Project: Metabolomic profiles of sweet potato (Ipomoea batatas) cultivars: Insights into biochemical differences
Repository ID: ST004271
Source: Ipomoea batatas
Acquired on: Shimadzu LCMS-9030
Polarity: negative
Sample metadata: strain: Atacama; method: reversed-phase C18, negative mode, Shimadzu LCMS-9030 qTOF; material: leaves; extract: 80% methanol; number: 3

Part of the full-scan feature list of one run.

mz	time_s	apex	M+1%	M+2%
446.4947	416	2.0e3	-	-
479.2470	416	1.7e3	-	-
476.1963	416	1.7e3	-	-
448.0468	416	1.3e3	-	-
476.6521	416	1.1e3	-	-
481.7206	416	4.4e3	-	-
445.8810	416	3.5e3	-	-
961.5661	416	3.2e3	69	-
446.1996	416	3.1e3	-	-
482.1533	416	2.7e3	-	-
446.6269	416	2.2e3	-	-
485.2724	416	1.8e3	-	-
477.8982	416	1.6e3	-	-
664.2757	416	1.3e3	-	-
447.5249	416	1.3e3	-	-
445.6539	416	3.8e3	-	-
445.7866	416	3.8e3	-	-
476.1726	416	2.3e3	-	-
481.6397	416	2.0e3	-	-
597.1784	416	1.9e3	47	-
606.0794	416	1.6e3	-	-
446.5473	416	1.6e3	-	-
484.1804	416	1.4e3	-	-
963.6262	416	1.1e3	-	-
448.1497	416	1.1e3	52	-
445.6040	417	2.6e3	-	-
447.0360	417	1.8e3	-	-
244.9892	417	1.8e3	-	-
447.0690	417	1.7e3	-	-
446.9718	417	1.7e3	-	-
447.6100	417	1.7e3	-	-
544.1684	417	1.3e3	-	-
967.5800	417	1.1e3	-	-
990.5433	417	2.8e3	43	-
482.7027	417	2.5e3	-	-
446.4228	417	1.8e3	-	-
447.6400	417	1.7e3	32	-
477.7377	417	1.4e3	50	-
481.5879	417	1.2e3	-	-
449.2540	417	9.9e2	-	-
481.5434	417	3.2e3	-	-
446.6002	417	2.5e3	71	-
278.1315	417	1.5e3	-	-
596.3699	417	1.3e3	-	-
447.7185	417	1.2e3	-	-
480.9635	417	1.1e3	-	-
245.0434	417	2.7e3	-	-
446.0225	418	2.8e3	-	-
446.7741	418	2.6e3	-	-
445.6211	418	2.0e3	-	-
477.7903	418	1.0e3	-	-
894.4918	418	1.0e3	-	-
445.5116	418	3.7e3	-	-
448.5114	418	1.2e3	-	-
974.4048	418	1.0e3	-	-
481.8012	418	2.8e3	-	-
445.9475	418	2.8e3	-	-
445.9009	418	2.6e3	-	-
482.4908	418	1.9e3	-	-
446.8676	418	1.6e3	-	-
587.1681	418	1.2e3	-	-
482.1249	418	2.9e3	-	-
446.6982	418	2.5e3	-	-
910.5238	418	2.0e3	-	-
596.1543	418	1.4e3	-	-
481.9251	419	3.7e3	-	-
595.1739	419	3.7e3	-	-
278.1635	419	3.5e3	-	-
446.6471	419	3.4e3	-	-
447.6701	419	1.5e3	-	-
244.9941	419	1.4e3	-	-
446.6724	419	2.6e3	-	-
446.1269	419	1.6e3	-	-
481.7853	419	1.4e3	-	-
278.1593	419	2.6e3	-	-
950.5568	419	2.0e3	-	-
447.5491	419	1.5e3	-	-
527.2195	419	1.4e3	-	-
911.5284	419	1.2e3	-	-
558.2891	419	3.4e3	-	-
586.1651	419	2.8e3	-	-
481.6397	419	2.0e3	-	-
447.5809	419	1.9e3	50	-
446.8375	419	1.8e3	-	-
595.1344	419	1.7e3	-	-
595.8140	419	1.2e3	-	-
484.1829	419	1.1e3	-	-
561.1588	419	1.1e3	-	-
446.0013	420	2.2e3	-	-
937.4870	420	3.4e3	48	-
543.1678	420	3.1e3	-	-
938.5576	420	1.5e3	58	-
556.1982	420	1.3e3	-	-
533.2898	420	2.3e3	38	-
445.1113	420	2.1e3	-	-
623.2738	420	1.5e3	44	-
573.2961	420	1.4e3	-	-
152.9956	420	1.1e3	-	-
501.2246	421	3.5e3	33	-
604.2361	421	1.8e3	50	-
590.1608	421	1.2e3	-	-
863.3886	421	3.1e3	53	-
445.9236	421	2.7e3	-	-
446.5220	421	1.9e3	-	-
244.9856	421	1.5e3	-	-
531.2129	421	1.4e3	-	-
543.2140	421	3.9e3	31	-
901.4639	421	2.7e3	48	-
445.1588	421	2.0e3	-	-
446.3957	421	1.4e3	-	-
295.2280	421	1.3e3	-	-
555.3702	421	1.2e3	-	-
574.1659	421	1.1e3	-	-
555.2312	421	1.0e3	-	-
447.7571	421	1.0e3	-	-
725.3982	421	3.3e3	-	-
853.4664	422	2.0e3	-	-
941.5191	422	1.3e3	-	-
443.1445	422	1.1e3	-	-
445.1516	422	2.5e3	-	-
503.1955	422	9.9e2	-	-
726.4025	422	1.6e3	-	-
481.5849	422	1.3e3	-	-
555.3609	422	1.0e3	-	-
528.1598	422	1.6e3	44	-
445.7593	423	3.9e3	-	-
664.2594	423	1.3e3	-	-
423.2449	423	9.9e2	-	-
445.1936	423	2.6e3	-	-
555.2075	423	1.8e3	-	-
577.1945	423	1.5e3	-	-
562.1583	423	1.3e3	-	-
483.0081	423	1.2e3	-	-
485.2763	423	1.1e3	-	-
967.5792	423	9.6e2	-	-
482.1801	423	4.3e3	-	-
327.1831	423	1.8e3	-	-
480.1074	423	1.1e3	-	-
565.1863	423	2.5e3	-	-
556.1787	423	1.8e3	-	-
483.3622	423	1.1e3	-	-
482.8014	424	3.4e3	-	-
447.7184	424	1.2e3	-	-
482.8867	424	2.9e3	-	-
636.2625	424	2.9e3	-	-
555.1585	424	2.9e3	-	-
445.8067	424	1.7e3	-	-
482.6200	424	2.1e3	-	-
481.9981	425	4.1e3	67	-
482.6458	425	2.8e3	-	-
484.1807	425	1.8e3	-	-
577.1818	425	1.1e3	-	-
482.8562	425	3.2e3	-	-
482.2042	425	2.9e3	91	-
482.4904	425	2.8e3	-	-
481.9734	425	2.7e3	-	-
482.9530	425	2.0e3	28	-
479.2436	425	1.8e3	-	-
555.1281	425	1.5e3	-	-
964.6378	425	1.3e3	59	-
482.5657	425	2.8e3	-	-
482.9214	425	2.3e3	-	-
601.1605	425	1.6e3	-	-
701.3552	425	1.2e3	-	-
482.1252	425	3.9e3	-	-
483.4063	425	1.1e3	-	-
522.2837	425	1.0e3	-	-
576.1830	426	3.1e3	-	-
617.2339	426	1.7e3	-	-
482.5392	426	1.4e3	45	-
482.1533	426	4.4e3	-	-
600.1582	426	4.2e3	-	-
481.9493	426	4.1e3	-	-
616.3015	426	1.9e3	-	-
622.1846	426	1.5e3	-	-
559.1781	426	1.4e3	53	-
637.2658	426	1.3e3	-	-
447.0971	426	1.2e3	-	-
485.1683	426	1.2e3	-	-
632.3200	426	2.4e3	33	-
482.4392	426	2.1e3	-	-
555.1831	426	2.0e3	-	-
479.1861	426	1.6e3	-	-
484.6001	426	1.1e3	-	-
482.8273	426	3.4e3	-	-
580.1812	426	3.3e3	-	-
934.5460	426	1.3e3	-	-
606.1245	426	1.2e3	-	-
965.6717	426	1.0e3	-	-
482.7772	427	3.3e3	-	-
482.3869	427	2.4e3	-	-
579.2331	427	1.7e3	-	-
483.5727	427	1.5e3	-	-
555.2213	427	1.5e3	-	-
480.9082	427	1.4e3	-	-
482.7503	427	4.2e3	-	-
482.6752	427	3.4e3	-	-
480.2443	427	1.1e3	-	-
447.1010	427	1.0e3	-	-
484.5692	427	9.6e2	-	-
